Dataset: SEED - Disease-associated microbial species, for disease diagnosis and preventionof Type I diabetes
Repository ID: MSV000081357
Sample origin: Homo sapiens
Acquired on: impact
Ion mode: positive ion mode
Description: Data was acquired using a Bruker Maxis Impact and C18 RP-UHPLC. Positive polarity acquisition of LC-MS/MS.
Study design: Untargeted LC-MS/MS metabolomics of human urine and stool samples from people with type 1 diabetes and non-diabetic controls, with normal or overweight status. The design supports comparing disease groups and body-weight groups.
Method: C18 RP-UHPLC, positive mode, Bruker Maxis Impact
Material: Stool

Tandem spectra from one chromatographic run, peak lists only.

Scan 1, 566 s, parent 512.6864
{"mass_to_charge": [512.688, 511.023, 510.680, 510.447, 509.364, 505.341],
 "relInt": [100, 6, 7, 8, 5, 5]}

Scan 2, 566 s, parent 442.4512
{"mass_to_charge": [442.451, 440.518, 440.429, 439.521, 439.426, 439.364, 333.116, 315.105, 240.924, 163.151, 149.136, 135.121, 107.087, 95.089, 72.084],
 "relInt": [100, 4, 11, 12, 16, 2, 2, 6, 3, 3, 2, 2, 2, 4, 3]}

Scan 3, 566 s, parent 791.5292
{"mass_to_charge": [789.890, 789.565, 789.225, 788.888, 759.541, 759.042, 758.540, 758.038, 757.537],
 "relInt": [6, 11, 15, 13, 4, 17, 43, 85, 100]}

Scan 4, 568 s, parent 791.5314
{"mass_to_charge": [789.891, 789.560, 789.225, 788.892, 759.541, 759.038, 758.540, 758.038, 757.537, 757.448, 757.030, 756.532],
 "relInt": [9, 19, 25, 16, 4, 16, 46, 87, 100, 4, 6, 7]}

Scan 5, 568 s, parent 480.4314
{"mass_to_charge": [480.430, 477.458, 477.373, 464.425, 463.423, 462.418, 462.341],
 "relInt": [64, 5, 5, 5, 29, 100, 4]}

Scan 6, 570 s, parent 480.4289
{"mass_to_charge": [480.431, 464.424, 463.422, 462.420, 240.921],
 "relInt": [64, 9, 37, 100, 6]}

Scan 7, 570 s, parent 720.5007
{"mass_to_charge": [720.499, 718.490, 717.563, 717.489, 704.238, 703.737, 679.470, 554.384, 525.359, 505.345, 496.843, 496.341, 467.823, 467.319, 447.304, 438.298, 409.778, 409.275, 389.259, 380.758, 380.255, 313.207],
 "relInt": [100, 6, 7, 8, 7, 11, 6, 7, 8, 7, 6, 14, 6, 15, 7, 15, 11, 13, 7, 7, 8, 7]}

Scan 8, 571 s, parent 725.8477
{"mass_to_charge": [725.849, 724.265, 723.494, 723.081, 722.685, 722.497, 722.245, 714.496, 679.474, 621.436, 563.382, 525.364, 505.349, 496.341, 467.817, 467.323, 447.306, 438.300, 409.279, 389.263, 380.754, 313.203],
 "relInt": [100, 1, 2, 1, 1, 2, 1, 2, 1, 1, 1, 1, 1, 2, 2, 2, 2, 2, 2, 1, 1, 1]}

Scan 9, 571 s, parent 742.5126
{"mass_to_charge": [742.514, 740.868, 740.523, 740.191, 739.580, 737.519, 725.998, 725.854, 725.752, 725.513, 720.511, 720.013, 719.512, 679.466, 621.430, 563.388, 505.349, 447.303, 389.258, 175.137, 117.093, 87.047],
 "relInt": [100, 2, 4, 4, 2, 1, 2, 1, 2, 2, 1, 1, 2, 1, 2, 1, 1, 2, 1, 1, 1, 1]}

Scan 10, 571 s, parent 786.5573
{"mass_to_charge": [786.558, 785.035, 784.795, 784.541, 784.285, 784.042, 783.886, 783.610, 783.543, 773.543, 773.284, 758.035, 757.536, 756.530, 737.519, 621.427, 563.388, 505.346, 447.304, 233.182, 186.127, 117.093],
 "relInt": [100, 2, 3, 7, 6, 5, 1, 1, 2, 1, 1, 2, 4, 1, 1, 1, 1, 1, 1, 1, 1, 1]}

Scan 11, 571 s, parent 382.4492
{"mass_to_charge": [382.449, 382.388, 381.137],
 "relInt": [100, 5, 3]}

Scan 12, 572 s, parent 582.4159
{"mass_to_charge": [582.419, 580.482, 580.422, 579.433, 558.030, 398.888, 348.905, 330.895, 312.884, 308.913, 267.168, 240.920, 226.956, 158.965],
 "relInt": [100, 3, 7, 5, 2, 2, 2, 4, 2, 6, 2, 4, 3, 3]}

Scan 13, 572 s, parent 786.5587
{"mass_to_charge": [786.559, 785.044, 784.786, 784.538, 784.289, 784.223, 784.037, 783.883, 783.605, 783.546, 757.534, 679.471, 621.430, 563.388, 505.346, 447.302, 389.262, 233.181, 215.150, 186.127, 175.137, 117.094],
 "relInt": [100, 1, 2, 3, 3, 1, 2, 1, 1, 1, 1, 1, 1, 1, 1, 1, 1, 1, 1, 1, 1, 1]}

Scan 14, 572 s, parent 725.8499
{"mass_to_charge": [725.850, 724.270, 723.489, 723.094, 722.506, 679.472, 621.427, 554.380, 525.365, 505.346, 496.844, 496.343, 467.821, 467.316, 447.305, 438.300, 409.278, 389.262, 380.255, 351.231, 175.137, 117.093],
 "relInt": [100, 1, 2, 1, 2, 1, 1, 1, 2, 1, 1, 2, 1, 2, 2, 3, 3, 1, 1, 1, 1, 1]}

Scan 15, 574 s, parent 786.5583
{"mass_to_charge": [786.559, 785.041, 784.790, 784.542, 784.290, 784.042, 679.476, 621.431, 563.386, 505.345, 447.303, 389.260, 117.093],
 "relInt": [100, 1, 1, 1, 1, 1, 1, 1, 1, 1, 1, 1, 1]}

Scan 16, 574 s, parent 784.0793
{"mass_to_charge": [781.031, 780.787, 780.502, 738.520, 737.518, 680.477, 679.474, 622.436, 621.431, 564.393, 563.388, 505.346, 447.305, 389.258, 331.216, 313.207, 233.180, 186.129, 175.136, 157.126, 157.107, 117.093],
 "relInt": [26, 26, 23, 25, 53, 24, 65, 24, 69, 30, 75, 100, 95, 74, 33, 34, 45, 64, 49, 32, 33, 60]}

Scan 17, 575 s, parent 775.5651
{"mass_to_charge": [774.032, 773.783, 773.538, 773.284, 773.036, 743.018, 742.511, 737.519, 680.483, 679.474, 621.432, 563.390, 505.347, 447.302, 389.259, 331.215, 313.206, 233.178, 175.136, 157.126, 117.093, 99.083],
 "relInt": [31, 50, 100, 95, 53, 42, 48, 32, 22, 39, 57, 56, 56, 73, 82, 30, 29, 33, 41, 26, 51, 21]}

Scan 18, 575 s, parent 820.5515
{"mass_to_charge": [818.578, 817.565, 788.561, 788.064, 787.562, 787.059, 786.559],
 "relInt": [4, 4, 5, 19, 50, 84, 100]}

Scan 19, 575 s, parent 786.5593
{"mass_to_charge": [786.559, 784.541, 784.287, 784.039, 679.476, 621.431, 563.388, 505.345, 447.302, 389.260, 117.093],
 "relInt": [100, 1, 1, 1, 1, 1, 1, 1, 1, 1, 1]}

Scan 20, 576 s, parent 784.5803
{"mass_to_charge": [738.523, 737.519, 680.481, 679.476, 622.438, 621.431, 564.391, 563.387, 506.350, 505.347, 448.306, 447.304, 389.259, 331.218, 233.180, 215.150, 186.128, 175.136, 157.124, 157.108, 117.093, 99.082],
 "relInt": [21, 48, 24, 68, 26, 91, 23, 91, 18, 87, 21, 100, 63, 25, 41, 22, 39, 62, 24, 24, 78, 17]}

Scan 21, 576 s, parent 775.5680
{"mass_to_charge": [774.034, 773.784, 773.534, 773.281, 773.034, 737.516, 679.476, 621.432, 564.391, 563.388, 506.347, 505.346, 447.303, 389.259, 331.218, 313.207, 233.180, 186.128, 175.136, 157.125, 157.106, 117.093],
 "relInt": [39, 45, 82, 80, 41, 44, 57, 58, 30, 83, 28, 82, 100, 89, 26, 28, 27, 31, 59, 25, 24, 66]}

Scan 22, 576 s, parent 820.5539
{"mass_to_charge": [788.570, 788.064, 787.562, 787.061, 786.559],
 "relInt": [6, 19, 55, 93, 100]}

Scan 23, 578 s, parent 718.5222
{"mass_to_charge": [716.488, 715.543, 715.498, 715.247, 714.994, 714.745, 703.985, 703.739, 703.483, 679.473, 525.361, 496.840, 496.337, 467.321, 447.305, 438.797, 438.297, 409.276, 380.254, 313.206, 226.957, 175.136],
 "relInt": [18, 30, 43, 62, 100, 23, 25, 37, 29, 11, 20, 10, 21, 13, 18, 13, 19, 17, 13, 11, 14, 13]}

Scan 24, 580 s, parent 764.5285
{"mass_to_charge": [764.525, 763.028, 762.775, 762.523, 762.272, 762.022, 761.582, 761.489, 751.507, 751.272, 748.260, 748.010, 747.763, 747.512, 744.851, 226.957, 177.117, 175.137, 148.006, 117.092, 108.087, 87.045],
 "relInt": [100, 12, 20, 32, 45, 26, 3, 5, 3, 3, 4, 6, 7, 4, 3, 6, 3, 3, 3, 6, 4, 4]}

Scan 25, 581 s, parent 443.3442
{"mass_to_charge": [443.344, 441.433, 441.317, 440.518, 440.434, 389.182, 179.073, 95.088],
 "relInt": [100, 2, 8, 2, 5, 4, 3, 2]}

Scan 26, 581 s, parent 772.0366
{"mass_to_charge": [772.037, 770.523, 770.453, 770.033, 769.954, 769.777, 769.531, 769.451, 737.515, 726.188, 725.850, 725.521, 679.477, 621.432, 563.387, 505.349, 447.302, 389.259, 233.179, 226.954, 175.137, 117.093],
 "relInt": [100, 3, 2, 4, 3, 3, 3, 2, 4, 2, 3, 2, 4, 4, 4, 4, 6, 4, 2, 6, 2, 3]}

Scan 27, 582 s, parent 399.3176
{"mass_to_charge": [399.318, 397.303, 129.989],
 "relInt": [100, 3, 2]}

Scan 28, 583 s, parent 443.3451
{"mass_to_charge": [443.344, 441.329, 440.520, 440.432, 389.178, 333.117, 315.108, 259.041, 226.954, 179.072],
 "relInt": [100, 3, 4, 3, 2, 3, 3, 3, 2, 4]}

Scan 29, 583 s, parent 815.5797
{"mass_to_charge": [815.581, 813.984, 813.617, 813.573, 813.528, 813.471, 812.558, 795.802, 795.548, 795.294, 795.041, 787.563, 787.065, 786.556, 737.512, 679.479, 621.428, 563.391, 505.346, 447.304, 186.128, 117.092],
 "relInt": [100, 1, 1, 1, 1, 2, 1, 2, 2, 1, 1, 2, 5, 9, 1, 1, 1, 1, 1, 1, 1, 1]}

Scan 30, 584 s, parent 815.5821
{"mass_to_charge": [815.580, 813.974, 813.561, 813.479, 795.797, 795.545, 795.294, 795.044, 787.563, 787.058, 786.558, 784.540, 784.294, 737.516, 679.475, 621.434, 563.388, 505.347, 447.299, 186.127, 175.137, 117.091],
 "relInt": [100, 1, 1, 1, 1, 1, 1, 1, 1, 3, 4, 1, 1, 1, 1, 1, 1, 1, 1, 1, 1, 1]}

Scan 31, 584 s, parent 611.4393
{"mass_to_charge": [611.439, 609.757, 609.454, 609.117, 608.766, 608.541, 608.502, 608.413, 608.171, 607.935, 337.115, 226.955, 203.065, 200.955, 158.969, 99.082],
 "relInt": [100, 2, 4, 2, 2, 2, 2, 4, 5, 1, 3, 2, 2, 2, 4, 2]}

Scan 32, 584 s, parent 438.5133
{"mass_to_charge": [438.514, 436.403, 270.324, 185.892],
 "relInt": [100, 41, 2, 4]}

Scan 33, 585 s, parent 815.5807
{"mass_to_charge": [815.581, 795.554, 786.556, 737.515, 679.476, 621.432, 563.390, 505.347, 447.304, 389.259, 186.127, 175.137, 117.092],
 "relInt": [100, 1, 1, 1, 1, 1, 1, 1, 1, 1, 1, 1, 1]}

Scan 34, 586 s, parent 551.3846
{"mass_to_charge": [551.384, 549.631, 549.497, 549.427, 549.386, 548.485, 548.419, 505.338, 447.307, 389.263, 226.958, 117.088],
 "relInt": [100, 1, 2, 2, 1, 2, 1, 1, 1, 1, 1, 1]}

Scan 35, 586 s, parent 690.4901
{"mass_to_charge": [690.488, 688.973, 688.723, 688.542, 688.490, 688.268, 688.068, 687.966, 687.867, 687.657, 687.568, 687.478, 678.217, 677.972, 626.431, 625.428, 563.372, 552.545, 339.275, 226.953, 216.926, 177.120],
 "relInt": [100, 8, 5, 2, 4, 2, 4, 2, 4, 3, 2, 3, 2, 2, 3, 9, 2, 4, 1, 5, 4, 2]}

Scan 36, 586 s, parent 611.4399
{"mass_to_charge": [611.436, 609.490, 609.436, 608.673, 608.520, 608.432, 608.177, 607.930, 337.110, 226.955, 158.967],
 "relInt": [100, 4, 4, 11, 6, 9, 11, 4, 5, 6, 8]}

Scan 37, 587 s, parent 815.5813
{"mass_to_charge": [815.581, 737.519, 679.478, 621.433, 563.390, 505.346, 447.302, 389.259, 117.093],
 "relInt": [100, 1, 1, 1, 1, 1, 1, 1, 1]}

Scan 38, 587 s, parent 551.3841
{"mass_to_charge": [551.384, 549.497, 549.422, 548.414, 505.345, 447.303, 389.257, 338.117, 331.218],
 "relInt": [100, 2, 1, 1, 1, 1, 1, 1, 1]}

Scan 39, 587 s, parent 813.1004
{"mass_to_charge": [795.554, 795.301, 737.518, 680.486, 679.474, 622.438, 621.430, 564.394, 563.391, 505.345, 448.308, 447.303, 389.259, 331.217, 313.206, 233.180, 215.150, 186.128, 175.136, 157.124, 157.107, 117.094],
 "relInt": [41, 22, 53, 33, 71, 29, 64, 28, 78, 100, 25, 93, 65, 25, 26, 29, 28, 57, 67, 33, 41, 58]}

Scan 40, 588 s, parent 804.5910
{"mass_to_charge": [802.906, 801.554, 801.062, 795.562, 784.537, 784.287, 737.516, 679.475, 622.433, 621.435, 563.389, 505.345, 448.307, 447.304, 389.259, 331.216, 233.179, 186.129, 175.137, 157.126, 157.107, 117.093],
 "relInt": [100, 12, 12, 11, 11, 10, 17, 24, 10, 26, 27, 29, 9, 32, 29, 9, 10, 13, 20, 11, 9, 28]}

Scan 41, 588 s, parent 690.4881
{"mass_to_charge": [690.487, 688.979, 688.722, 688.623, 688.583, 688.474, 688.063, 687.868, 687.671, 687.556, 687.462, 678.863, 677.969, 673.486, 670.712, 670.468, 656.199, 626.435, 625.426, 552.541, 226.955, 216.928],
 "relInt": [100, 12, 10, 2, 3, 10, 4, 5, 5, 5, 7, 2, 3, 2, 4, 2, 2, 5, 11, 3, 8, 6]}

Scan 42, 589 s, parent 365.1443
{"mass_to_charge": [365.144, 363.221, 243.105, 226.956, 184.900, 161.021, 158.967, 90.979],
 "relInt": [100, 3, 5, 10, 2, 3, 20, 39]}

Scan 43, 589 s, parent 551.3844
{"mass_to_charge": [551.385, 549.498, 548.494, 505.348, 447.301, 389.257],
 "relInt": [100, 1, 1, 1, 1, 1]}

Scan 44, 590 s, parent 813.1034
{"mass_to_charge": [795.556, 738.517, 737.520, 680.476, 679.475, 622.436, 621.432, 564.395, 563.389, 506.348, 505.346, 447.301, 389.261, 331.215, 233.179, 215.150, 186.127, 175.137, 157.126, 157.106, 117.093, 99.082],
 "relInt": [53, 24, 70, 25, 76, 25, 88, 29, 85, 20, 95, 100, 76, 30, 35, 25, 56, 47, 30, 41, 56, 23]}

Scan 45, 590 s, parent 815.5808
{"mass_to_charge": [815.581, 679.476, 621.433, 563.388, 505.345, 447.303, 389.260],
 "relInt": [100, 1, 1, 1, 1, 1, 1]}

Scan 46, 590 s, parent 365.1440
{"mass_to_charge": [365.144, 300.893, 243.104, 226.956, 184.893, 163.078, 158.967, 90.978],
 "relInt": [100, 3, 7, 6, 2, 3, 23, 24]}

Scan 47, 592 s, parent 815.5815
{"mass_to_charge": [815.581, 679.475, 621.434, 563.388, 505.345, 447.302, 389.260],
 "relInt": [100, 1, 1, 1, 1, 1, 1]}

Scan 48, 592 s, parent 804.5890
{"mass_to_charge": [802.909, 802.565, 802.061, 801.560, 801.059, 800.557, 795.563, 737.518, 679.475, 622.435, 621.432, 563.387, 506.350, 505.345, 447.303, 389.261, 331.216, 186.128, 175.137, 157.126, 157.106, 117.093],
 "relInt": [43, 9, 29, 66, 100, 27, 7, 7, 14, 5, 12, 13, 5, 15, 16, 17, 5, 7, 12, 6, 5, 12]}

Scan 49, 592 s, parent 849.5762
{"mass_to_charge": [817.587, 817.085, 816.584, 816.082, 815.582],
 "relInt": [5, 19, 55, 88, 100]}

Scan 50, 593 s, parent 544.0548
{"mass_to_charge": [542.032, 541.482, 541.368, 525.361, 505.348, 467.322, 448.306, 447.301, 438.296, 409.277, 390.262, 389.260, 380.257, 371.252, 351.237, 337.111, 331.212, 313.206, 262.160, 261.152, 117.093],
 "relInt": [6, 4, 14, 6, 7, 7, 5, 15, 9, 5, 6, 17, 6, 4, 9, 12, 6, 5, 14, 100, 6]}

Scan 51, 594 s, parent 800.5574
{"mass_to_charge": [800.559, 798.555, 797.576, 795.561, 784.549, 784.295, 778.056, 777.560, 774.553, 737.521, 679.476, 621.436, 563.387, 505.345, 447.304, 389.261, 186.129, 175.135, 157.125, 157.108, 117.093, 99.083],
 "relInt": [100, 1, 1, 2, 2, 2, 1, 2, 1, 2, 3, 2, 4, 3, 4, 4, 1, 2, 2, 2, 3, 2]}

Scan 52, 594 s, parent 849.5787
{"mass_to_charge": [847.590, 847.261, 846.930, 846.610, 846.107, 845.608, 817.589, 817.086, 816.585, 816.084, 815.582],
 "relInt": [6, 7, 4, 9, 20, 25, 5, 23, 50, 94, 100]}

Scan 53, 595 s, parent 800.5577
{"mass_to_charge": [800.558, 797.586, 795.563, 784.792, 784.540, 778.061, 777.558, 774.549, 737.517, 679.475, 621.434, 563.391, 505.344, 447.305, 389.258, 233.181, 186.127, 175.137, 157.125, 157.107, 115.078, 87.046],
 "relInt": [100, 1, 2, 1, 3, 1, 2, 1, 1, 2, 2, 2, 2, 2, 2, 1, 2, 1, 1, 1, 1, 1]}

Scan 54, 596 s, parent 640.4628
{"mass_to_charge": [640.460, 638.769, 638.611, 638.550, 638.435, 637.956, 637.700, 637.553, 637.456, 637.376, 637.198, 637.129, 636.951, 603.456, 390.857, 365.149, 362.870, 359.190, 338.119, 337.112, 325.214, 226.953],
 "relInt": [100, 3, 10, 4, 4, 4, 5, 5, 14, 2, 9, 2, 9, 6, 2, 2, 2, 2, 2, 4, 3, 2]}

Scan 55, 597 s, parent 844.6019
{"mass_to_charge": [844.603, 843.080, 842.930, 842.829, 842.595, 842.272, 841.940, 841.852, 841.605, 823.589, 823.251, 822.913, 816.082, 815.581, 679.478, 621.434, 563.388, 505.347, 447.303, 389.260, 186.128, 117.093],
 "relInt": [100, 2, 1, 2, 2, 4, 5, 1, 3, 1, 1, 1, 2, 4, 1, 1, 1, 1, 1, 1, 1, 1]}

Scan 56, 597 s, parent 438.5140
{"mass_to_charge": [438.515, 436.402, 90.979],
 "relInt": [100, 28, 2]}

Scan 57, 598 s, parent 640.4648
{"mass_to_charge": [640.462, 638.612, 638.461, 638.390, 637.946, 637.711, 637.557, 637.453, 637.369, 637.199, 636.946, 623.432, 603.445, 571.440, 571.058, 390.853, 362.876, 337.113, 326.207, 325.207, 164.925, 158.968],
 "relInt": [100, 10, 5, 2, 4, 3, 6, 17, 2, 15, 7, 3, 3, 2, 2, 2, 2, 5, 2, 4, 2, 2]}

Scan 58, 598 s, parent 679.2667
{"mass_to_charge": [677.478, 676.474, 367.152, 366.147, 365.144, 338.115, 337.112],
 "relInt": [8, 7, 6, 24, 100, 11, 50]}

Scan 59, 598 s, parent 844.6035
{"mass_to_charge": [844.603, 843.083, 842.947, 842.824, 842.605, 842.271, 841.937, 841.600, 815.584, 737.520, 679.479, 621.433, 563.388, 505.345, 447.303, 389.262, 186.128, 175.137, 117.094],
 "relInt": [100, 1, 1, 1, 1, 1, 2, 1, 1, 1, 1, 1, 1, 1, 1, 1, 1, 1, 1]}

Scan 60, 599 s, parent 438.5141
{"mass_to_charge": [438.514, 436.406, 242.289],
 "relInt": [100, 27, 2]}
